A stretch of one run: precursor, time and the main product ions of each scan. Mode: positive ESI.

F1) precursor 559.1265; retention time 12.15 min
**Minor (≤ 5 %)** 207.0330 / 223.0629 / 224.0678 / 268.0005 / 268.9881 / 285.0140 / 286.0125 / 288.0088 / 302.0573 / 355.0661 / 356.0679 / 358.0674
**Moderate (5–20 %)** 225.0445 / 227.0412 / 287.0050 / 301.0586 / 357.0625
**Major (> 20 %)** 559.1318

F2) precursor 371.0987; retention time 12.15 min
**Moderate (5–20 %)** 133.0129 / 167.0580 / 250.9772 / 265.0169 / 267.9994 / 269.9821 / 281.0482 / 282.0529 / 283.0318 / 287.0028 / 300.0642 / 303.0198 / 355.0712
**Major (> 20 %)** 266.9973 / 268.9779 / 285.0099 / 286.0117 / 299.0609

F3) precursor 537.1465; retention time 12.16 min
**Moderate (5–20 %)** 167.0537 / 207.0317 / 224.0646 / 226.0431 / 267.9969 / 287.0057 / 300.0608 / 357.0675 / 371.1031
**Major (> 20 %)** 223.0644 / 225.0425 / 266.9982 / 281.0536 / 285.0092 / 286.0114 / 299.0607 / 355.0699 / 356.0685

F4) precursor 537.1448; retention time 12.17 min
**Moderate (5–20 %)** 207.0327 / 224.0646 / 227.0360 / 266.9974 / 281.0520 / 287.0107 / 300.0639 / 301.0573 / 357.0697 / 371.0996
**Major (> 20 %)** 223.0625 / 225.0430 / 226.0442 / 285.0088 / 286.0115 / 299.0616 / 355.0691 / 356.0712

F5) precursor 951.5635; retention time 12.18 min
**Minor (≤ 5 %)** 189.1641 / 341.1562 / 410.9724 / 597.4116
**Moderate (5–20 %)** 695.3071 / 813.5148
**Major (> 20 %)** 951.5730

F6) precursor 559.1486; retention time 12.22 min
**Major (> 20 %)** 109.1034 / 166.0288 / 223.0598 / 224.0590 / 225.0406 / 226.0652 / 227.0362 / 228.0432 / 285.0186 / 286.0148 / 301.0589 / 357.0763 / 358.0678 / 373.0979 / 439.1321

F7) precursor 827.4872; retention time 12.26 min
**Minor (≤ 5 %)** 313.0210 / 313.2804 / 440.2018 / 491.2341 / 520.3012 / 531.2509 / 731.4236 / 810.4849 / 825.4529
**Moderate (5–20 %)** 184.0725 / 333.1932 / 531.2904 / 549.2646 / 729.4222 / 809.4747 / 811.4969
**Major (> 20 %)** 519.2886 / 827.4922

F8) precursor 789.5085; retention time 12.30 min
**Minor (≤ 5 %)** 121.1000 / 247.2114
**Moderate (5–20 %)** 123.0419 / 173.1368 / 185.0751 / 275.1986 / 291.1980 / 336.2556 / 511.2893 / 519.2944 / 609.4443 / 610.4553 / 611.4650 / 786.1412 / 787.5936
**Major (> 20 %)** 184.0735 / 335.2501 / 789.5115

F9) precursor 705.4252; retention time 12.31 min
**Minor (≤ 5 %)** 111.0436 / 185.0753
**Moderate (5–20 %)** 137.0590 / 231.1748 / 249.1900 / 278.1766 / 535.5242 / 589.4489 / 590.4464 / 595.4763
**Major (> 20 %)** 184.0724 / 277.1790 / 534.5269

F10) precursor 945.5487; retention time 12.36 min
**Moderate (5–20 %)** 279.1816 / 470.1621 / 667.3306 / 681.3513 / 783.4969
**Major (> 20 %)** 945.5560

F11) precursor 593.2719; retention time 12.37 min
**Minor (≤ 5 %)** 205.1473
**Moderate (5–20 %)** 107.0853 / 121.0991 / 145.1020 / 184.0773 / 243.2009 / 261.2169 / 262.2203 / 291.0177 / 313.2737 / 335.2569 / 505.2281 / 535.2523
**Major (> 20 %)** 533.2589 / 534.2520 / 593.2763

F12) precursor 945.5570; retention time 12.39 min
**Moderate (5–20 %)** 184.0759 / 587.5304 / 667.3397 / 681.3395
**Major (> 20 %)** 945.5598

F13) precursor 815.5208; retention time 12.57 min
**Minor (≤ 5 %)** 299.1178 / 533.2908
**Moderate (5–20 %)** 184.0755 / 185.0807 / 315.1115 / 315.1981 / 383.3694 / 519.3007 / 520.2973 / 811.4997 / 812.4990 / 813.5158
**Major (> 20 %)** 815.5308

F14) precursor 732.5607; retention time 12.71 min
**Minor (≤ 5 %)** 227.0938 / 273.2676 / 303.2700 / 571.5111 / 615.4236
**Moderate (5–20 %)** 185.0803 / 263.2404 / 277.1766 / 281.2697 / 298.2753 / 316.2885 / 534.4891 / 570.5076
**Major (> 20 %)** 184.0740 / 262.2527 / 280.2651 / 552.4965 / 553.4998

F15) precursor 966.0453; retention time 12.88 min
**Moderate (5–20 %)** 127.0401 / 225.0418 / 333.1495 / 336.2610 / 337.1465 / 498.3141 / 832.4564 / 963.5703
**Major (> 20 %)** 261.2190 / 332.1521 / 335.1498 / 335.2581 / 497.3126 / 571.2392 / 659.3719 / 831.4520 / 833.4557 / 962.5801

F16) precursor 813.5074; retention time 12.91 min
**Minor (≤ 5 %)** 91.0423 / 127.0375 / 135.1155 / 145.0503 / 185.0738 / 229.1494 / 317.2083 / 335.2469 / 413.3746 / 520.2911 / 533.2649 / 684.4728 / 810.5632
**Moderate (5–20 %)** 184.0726 / 535.2871 / 536.2980
**Major (> 20 %)** 519.2889 / 813.5123

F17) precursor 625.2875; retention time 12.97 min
**Minor (≤ 5 %)** 558.0176 / 606.2791
**Moderate (5–20 %)** 477.9893 / 540.0063 / 545.2546 / 546.2562 / 573.2479 / 605.2753 / 623.2852
**Major (> 20 %)** 622.0287 / 623.0318

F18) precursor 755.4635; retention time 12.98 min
**Minor (≤ 5 %)** 133.1012 / 369.2379 / 492.2596
**Moderate (5–20 %)** 119.0863 / 185.0760 / 193.0834 / 197.0820 / 203.0601 / 205.1568 / 209.0798 / 261.2190 / 337.2790 / 353.1559 / 423.3067 / 505.2684
**Major (> 20 %)** 184.0740 / 491.2611 / 755.4695

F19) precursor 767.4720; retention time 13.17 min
**Moderate (5–20 %)** 111.0835 / 119.0886 / 121.0937 / 163.0777 / 233.1876 / 466.2944 / 489.2473 / 495.3015 / 519.2974 / 599.4269 / 654.4512 / 655.4443 / 729.9517 / 765.4246
**Major (> 20 %)** 184.0721 / 491.2555 / 653.4371 / 767.4740

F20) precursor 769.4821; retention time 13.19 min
**Minor (≤ 5 %)** 104.0499 / 185.0802 / 252.1327 / 335.1780 / 341.2727 / 342.2840 / 353.2716 / 397.3870 / 464.2806 / 492.2595 / 519.2853 / 766.4391 / 767.3850
**Moderate (5–20 %)** 184.0756 / 491.2659 / 654.4432
**Major (> 20 %)** 767.4691 / 769.4858

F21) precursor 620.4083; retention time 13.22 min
**Minor (≤ 5 %)** 269.9367 / 353.9555 / 559.0192
**Moderate (5–20 %)** 289.9429 / 331.9528 / 351.9592 / 373.9666 / 413.9757 / 415.9707 / 455.9884 / 457.9837 / 541.0090 / 620.4099
**Major (> 20 %)** 393.9704 / 475.9940 / 477.9878 / 540.0069 / 558.0163

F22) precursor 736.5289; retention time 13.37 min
**Minor (≤ 5 %)** 109.1075 / 184.0733 / 190.9890 / 251.1355 / 262.2532 / 293.2098 / 320.2497 / 335.2712 / 337.2621 / 482.3009 / 566.5317 / 574.4714
**Major (> 20 %)** 736.5332

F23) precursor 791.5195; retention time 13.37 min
**Minor (≤ 5 %)** 138.0648
**Moderate (5–20 %)** 177.1275 / 183.0482 / 507.3546 / 535.2866 / 545.4235
**Major (> 20 %)** 184.0729 / 497.3111 / 736.5350 / 791.5313

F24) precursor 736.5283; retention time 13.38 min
**Minor (≤ 5 %)** 184.0755 / 185.0755 / 482.3101 / 556.4686 / 557.4708 / 574.4866
**Major (> 20 %)** 736.5326

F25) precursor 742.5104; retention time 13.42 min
**Moderate (5–20 %)** 249.1808 / 250.2535 / 263.2559 / 272.2577 / 275.2005 / 277.1816 / 280.2632 / 416.1909 / 516.4774 / 534.4930 / 611.4658 / 613.4409 / 738.5375 / 740.5500
**Major (> 20 %)** 262.2508 / 355.1979 / 414.2088 / 739.5469

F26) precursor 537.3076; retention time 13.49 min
**Minor (≤ 5 %)** 95.0830 / 285.2955
**Moderate (5–20 %)** 102.0904 / 262.2518 / 263.2538 / 281.2728 / 282.2603 / 302.3047
**Major (> 20 %)** 256.2637 / 283.2631 / 284.2951 / 311.2923 / 537.3088

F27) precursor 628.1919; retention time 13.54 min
**Moderate (5–20 %)** 224.0638 / 226.0420 / 266.9999 / 281.0506 / 286.0121 / 300.0611 / 301.0587 / 341.0177 / 357.0693 / 360.0280 / 371.1001
**Major (> 20 %)** 223.0634 / 225.0433 / 285.0086 / 299.0607 / 355.0694 / 356.0680 / 359.0283

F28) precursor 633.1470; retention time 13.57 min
**Minor (≤ 5 %)** 224.0624 / 226.0435 / 227.0394 / 285.0086 / 286.0112 / 300.0616 / 355.0670 / 356.0713 / 358.0693 / 359.0269 / 361.0290
**Moderate (5–20 %)** 223.0635 / 225.0491 / 287.0102 / 299.0614 / 301.0615 / 357.0669
**Major (> 20 %)** 633.1505

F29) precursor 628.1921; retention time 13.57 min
**Moderate (5–20 %)** 167.0543 / 207.0323 / 224.0648 / 266.9989 / 281.0510 / 286.0104 / 300.0632 / 357.0653 / 360.0291 / 371.1013 / 429.0876
**Major (> 20 %)** 223.0635 / 225.0428 / 285.0094 / 299.0609 / 355.0698 / 356.0704 / 359.0281

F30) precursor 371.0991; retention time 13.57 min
**Moderate (5–20 %)** 149.0450 / 151.0259 / 167.0554 / 169.0358 / 225.0451 / 250.9667 / 267.9965 / 269.9783 / 281.0514 / 284.0316 / 286.0086 / 287.0109 / 300.0626
**Major (> 20 %)** 266.9976 / 268.9783 / 283.0273 / 285.0092 / 299.0620

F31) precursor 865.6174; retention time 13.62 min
**Minor (≤ 5 %)** 118.0861 / 252.2712 / 282.2801 / 327.1286 / 429.3528 / 463.2488 / 503.4933 / 603.5203
**Moderate (5–20 %)** 265.2705 / 502.4950 / 520.5048 / 521.5255
**Major (> 20 %)** 264.2699 / 865.6240

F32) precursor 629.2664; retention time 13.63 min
**Moderate (5–20 %)** 149.0439 / 224.0681 / 281.0537 / 282.0510 / 286.0081 / 287.0062 / 297.0818 / 300.0605 / 357.0653 / 360.0302
**Major (> 20 %)** 223.0606 / 225.0437 / 285.0089 / 299.0616 / 355.0708 / 356.0725 / 359.0292 / 629.2753

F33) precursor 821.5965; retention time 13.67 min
**Moderate (5–20 %)** 256.2658 / 291.0680 / 379.1743
**Major (> 20 %)** 821.5970

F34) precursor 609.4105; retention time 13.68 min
**Moderate (5–20 %)** 460.2218 / 461.2325 / 548.2730 / 549.2742
**Major (> 20 %)** 547.2696 / 607.2908

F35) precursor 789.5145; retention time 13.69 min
**Minor (≤ 5 %)** 157.9923 / 491.3771 / 497.3113 / 786.5978
**Moderate (5–20 %)** 125.0012 / 185.0742 / 498.3116 / 533.2758
**Major (> 20 %)** 184.0723 / 789.5099

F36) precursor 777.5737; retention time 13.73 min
**Minor (≤ 5 %)** 123.0773 / 282.2900 / 286.1921 / 335.2578 / 337.2721 / 355.0938 / 575.5030 / 597.4766 / 651.3588
**Moderate (5–20 %)** 146.9801 / 184.0724 / 342.2832
**Major (> 20 %)** 777.5689

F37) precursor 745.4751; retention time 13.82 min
**Minor (≤ 5 %)** 98.0699 / 182.0871 / 195.1049 / 197.1179 / 277.1715 / 288.1757 / 335.2495 / 351.2100 / 493.2746 / 494.2680 / 496.3033
**Moderate (5–20 %)** 184.0739 / 492.2674 / 495.2863
**Major (> 20 %)** 491.2622 / 745.4859

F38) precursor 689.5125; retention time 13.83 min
**Minor (≤ 5 %)** 109.0966 / 135.0788 / 197.0792 / 239.2339 / 314.1024 / 387.1908 / 391.1917 / 669.5006 / 687.3607
**Moderate (5–20 %)** 148.9954 / 169.0240 / 195.0048 / 565.3917 / 575.5020 / 576.5125 / 686.4368
**Major (> 20 %)** 689.5189

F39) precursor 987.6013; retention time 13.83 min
**Minor (≤ 5 %)** 346.7879
**Moderate (5–20 %)** 171.1136 / 681.3499 / 682.3419
**Major (> 20 %)** 987.6006

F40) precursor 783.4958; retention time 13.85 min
**Minor (≤ 5 %)** 506.2731
**Moderate (5–20 %)** 185.0779 / 505.2822 / 519.2971
**Major (> 20 %)** 184.0724 / 783.5030

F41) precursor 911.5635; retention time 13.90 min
**Minor (≤ 5 %)** 159.1142 / 193.0868 / 311.2441 / 656.3549
**Moderate (5–20 %)** 127.0777 / 251.1276 / 365.1129 / 655.3326 / 745.4687 / 750.5145
**Major (> 20 %)** 911.5681

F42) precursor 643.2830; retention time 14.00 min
**Minor (≤ 5 %)** 149.1349 / 184.9898 / 227.1306 / 267.1185 / 297.1469 / 318.3081 / 475.3911 / 539.2400
**Moderate (5–20 %)** 107.0821 / 133.0989 / 325.2043 / 519.3956
**Major (> 20 %)** 643.2880

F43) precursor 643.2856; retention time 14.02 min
**Minor (≤ 5 %)** 147.1166 / 221.1178 / 283.1188 / 307.1845 / 311.2613 / 323.1436 / 389.2313 / 519.3754 / 539.2438
**Moderate (5–20 %)** 333.2035
**Major (> 20 %)** 643.2879

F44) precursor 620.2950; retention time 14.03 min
**Minor (≤ 5 %)** 393.9694 / 475.9944 / 575.2657 / 594.2808
**Moderate (5–20 %)** 460.2242 / 461.2325 / 477.9891 / 533.2560 / 558.0173 / 563.2898 / 593.2756
**Major (> 20 %)** 540.0056 / 561.2853 / 562.2891

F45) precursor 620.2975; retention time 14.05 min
**Minor (≤ 5 %)** 393.9692 / 475.9909 / 575.2639
**Moderate (5–20 %)** 460.2263 / 461.2308 / 477.9891 / 533.2534 / 558.0155 / 563.2914 / 593.2757 / 594.2787
**Major (> 20 %)** 540.0052 / 561.2845 / 562.2880

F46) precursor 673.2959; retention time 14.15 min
**Minor (≤ 5 %)** 117.0918 / 391.2166 / 528.2073 / 574.1972 / 574.2327 / 581.2470 / 644.3055 / 645.2861
**Moderate (5–20 %)** 335.1837 / 509.1792 / 527.2077 / 542.2277 / 641.2768 / 642.2769 / 643.2786 / 671.4719
**Major (> 20 %)** 184.0729 / 673.2980

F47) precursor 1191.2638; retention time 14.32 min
**Moderate (5–20 %)** 121.1003 / 183.0673 / 261.2215 / 335.1573 / 336.1506 / 336.2564 / 337.1513 / 410.1881 / 479.2982 / 498.3138 / 571.2410 / 833.4557 / 834.4532 / 835.4451
**Major (> 20 %)** 335.2580 / 497.3117 / 831.4532 / 832.4615

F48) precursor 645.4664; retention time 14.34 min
**Minor (≤ 5 %)** 112.0770 / 517.3879
**Moderate (5–20 %)** 313.2711 / 334.2021 / 335.2261 / 389.2259 / 390.2264 / 441.2592 / 559.3817 / 643.4898
**Major (> 20 %)** 333.2008 / 643.2877 / 645.4662

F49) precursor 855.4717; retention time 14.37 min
**Minor (≤ 5 %)** 163.0727 / 195.0998 / 283.0463 / 299.0449 / 396.0754 / 396.1293 / 629.2980
**Moderate (5–20 %)** 519.2918 / 799.5085
**Major (> 20 %)** 797.5167 / 798.5286

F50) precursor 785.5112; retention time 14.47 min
**Minor (≤ 5 %)** 185.0784 / 519.2899
**Moderate (5–20 %)** 195.0030 / 507.2873
**Major (> 20 %)** 184.0727 / 785.5203

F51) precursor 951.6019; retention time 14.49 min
**Minor (≤ 5 %)** 675.3900
**Moderate (5–20 %)** 191.1070 / 347.1067 / 681.3542 / 785.5238 / 789.5267
**Major (> 20 %)** 951.6080

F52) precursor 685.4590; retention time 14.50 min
**Moderate (5–20 %)** 85.1041 / 107.0811 / 215.2018 / 223.1078 / 236.1682 / 239.2419 / 313.2712 / 356.0957 / 571.3905
**Major (> 20 %)** 95.0792 / 337.2728 / 349.1966 / 350.2036 / 405.2265 / 573.4781 / 575.5010 / 576.5139

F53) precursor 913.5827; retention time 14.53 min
**Minor (≤ 5 %)** 156.9637 / 179.1847 / 409.1800
**Moderate (5–20 %)** 657.3423 / 658.3680 / 659.3744
**Major (> 20 %)** 913.5833

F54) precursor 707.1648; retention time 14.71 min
**Minor (≤ 5 %)** 224.0632 / 225.0482 / 285.0107 / 286.0093 / 300.0607 / 301.0566 / 358.0651 / 359.0239 / 360.0284 / 361.0236 / 362.0229 / 431.0880
**Moderate (5–20 %)** 223.0610 / 299.0603 / 355.0687 / 356.0705 / 357.0682
**Major (> 20 %)** 707.1685

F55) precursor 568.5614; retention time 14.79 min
**Moderate (5–20 %)** 88.0788 / 102.0869 / 117.9606 / 173.1369 / 184.1232 / 191.1439 / 251.0863 / 282.2788 / 302.3031 / 310.3116 / 311.2206 / 313.3278
**Major (> 20 %)** 283.2618 / 284.2939 / 285.2945 / 311.2912 / 312.3220 / 568.5645

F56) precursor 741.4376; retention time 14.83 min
**Minor (≤ 5 %)** 277.2009
**Moderate (5–20 %)** 163.1078 / 184.0721 / 304.2409 / 306.2792 / 313.2659 / 317.1731 / 335.1840 / 351.2099 / 464.2775 / 627.4595 / 631.4509 / 647.4410 / 739.4355 / 739.5348
**Major (> 20 %)** 629.4365 / 630.4398 / 741.4311

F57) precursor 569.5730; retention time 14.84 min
**Minor (≤ 5 %)** 209.1309
**Moderate (5–20 %)** 123.0393 / 209.0755 / 220.0285 / 221.1101 / 301.9605 / 302.2980 / 310.3169 / 313.3264 / 535.2883
**Major (> 20 %)** 283.2609 / 284.2966 / 285.2976 / 311.2937 / 312.3010 / 312.3280 / 569.5715

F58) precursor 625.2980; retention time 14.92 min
**Minor (≤ 5 %)** 393.9692 / 541.0090
**Moderate (5–20 %)** 477.9896 / 540.0067 / 558.0172
**Major (> 20 %)** 622.0287 / 623.0322

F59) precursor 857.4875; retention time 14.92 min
**Moderate (5–20 %)** 139.0491 / 157.1126 / 519.2846 / 520.3068 / 521.3090 / 597.4780 / 801.5446
**Major (> 20 %)** 799.5345 / 800.5367

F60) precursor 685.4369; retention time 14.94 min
**Minor (≤ 5 %)** 121.1057 / 135.1135 / 161.1337 / 179.1043 / 225.0614 / 233.2249 / 239.2468 / 313.2819 / 575.5109
**Moderate (5–20 %)** 123.0434 / 403.2734 / 645.3675
**Major (> 20 %)** 685.4332

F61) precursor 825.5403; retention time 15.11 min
**Major (> 20 %)** 107.0893 / 108.0850 / 123.0388 / 156.0948 / 222.1444 / 223.1473 / 314.2714 / 519.2975 / 520.2952 / 547.3297 / 549.3233 / 655.4918 / 685.4382

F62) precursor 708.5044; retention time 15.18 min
**Moderate (5–20 %)** 134.9838 / 169.0412 / 181.0821 / 293.1280 / 439.1972 / 495.2184 / 496.2630 / 553.3334 / 595.4767 / 609.3980 / 664.4503 / 705.4583
**Major (> 20 %)** 495.2674 / 551.3283 / 552.3304 / 607.3887 / 608.3910 / 663.4549

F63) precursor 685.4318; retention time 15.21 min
**Minor (≤ 5 %)** 685.5358
**Major (> 20 %)** 685.4346

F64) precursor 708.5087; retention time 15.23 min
**Minor (≤ 5 %)** 647.4149
**Moderate (5–20 %)** 439.2031 / 440.2072 / 609.4009 / 664.4545 / 665.4600
**Major (> 20 %)** 495.2643 / 496.2699 / 551.3276 / 552.3267 / 607.3902 / 608.3967 / 663.4526

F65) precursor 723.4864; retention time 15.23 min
**Moderate (5–20 %)** 495.2656 / 496.2684 / 551.3277 / 552.3300 / 607.3876 / 608.3964 / 663.4532
**Major (> 20 %)** 685.4354 / 686.4385

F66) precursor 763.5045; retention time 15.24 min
**Minor (≤ 5 %)** 87.0963 / 201.1329 / 283.1770 / 607.3718 / 647.4364
**Moderate (5–20 %)** 101.0707 / 185.0705 / 449.1957 / 495.2663
**Major (> 20 %)** 184.0735

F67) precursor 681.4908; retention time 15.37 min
**Minor (≤ 5 %)** 497.2687 / 665.4560
**Moderate (5–20 %)** 440.2079 / 553.3322 / 609.4044 / 664.4572
**Major (> 20 %)** 439.2046 / 495.2655 / 496.2691 / 551.3276 / 552.3323 / 607.3908 / 608.3936 / 663.4518

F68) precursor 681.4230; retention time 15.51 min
**Moderate (5–20 %)** 481.2126 / 514.2450 / 535.2976 / 537.2769 / 570.3083 / 608.3978 / 625.3613 / 626.3735 / 664.4558
**Major (> 20 %)** 439.2029 / 495.2639 / 496.2707 / 513.2394 / 551.3277 / 552.3300 / 569.3031 / 607.3909 / 663.4564

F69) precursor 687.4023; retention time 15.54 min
**Major (> 20 %)** 685.4352

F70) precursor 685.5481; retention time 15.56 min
**Minor (≤ 5 %)** 685.5521
**Major (> 20 %)** 685.4348

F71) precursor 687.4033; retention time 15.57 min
**Moderate (5–20 %)** 685.5516
**Major (> 20 %)** 685.4349

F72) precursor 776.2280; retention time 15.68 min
**Moderate (5–20 %)** 167.0554 / 225.0429 / 281.0529 / 297.0881 / 300.0639 / 360.0261 / 372.1023 / 373.0964 / 429.0887 / 430.0895 / 445.1198
**Major (> 20 %)** 223.0623 / 285.0103 / 299.0612 / 355.0686 / 356.0706 / 359.0273 / 371.0996

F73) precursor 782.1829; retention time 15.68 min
**Minor (≤ 5 %)** 146.9851 / 300.0542 / 359.0276 / 430.0866 / 597.4736 / 702.4080
**Moderate (5–20 %)** 184.0741 / 223.0665 / 225.0570 / 287.0049 / 301.0615 / 355.0775 / 356.0686 / 358.0671 / 361.0301 / 372.1037
**Major (> 20 %)** 357.0665 / 782.1850

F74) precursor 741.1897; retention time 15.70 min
**Moderate (5–20 %)** 147.0661 / 149.0428 / 221.0823 / 225.0440 / 300.0602 / 344.9747 / 355.0705 / 356.0652 / 360.0290 / 416.0369 / 591.3661
**Major (> 20 %)** 167.0540 / 239.0955 / 281.0532 / 299.0612 / 359.0286 / 415.0345 / 647.4277

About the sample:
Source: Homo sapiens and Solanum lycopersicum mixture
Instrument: maXis
Material: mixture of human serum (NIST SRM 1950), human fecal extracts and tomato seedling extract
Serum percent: 25
Extract: 70/30 methanol/water, SPE Oasis HLB
Title: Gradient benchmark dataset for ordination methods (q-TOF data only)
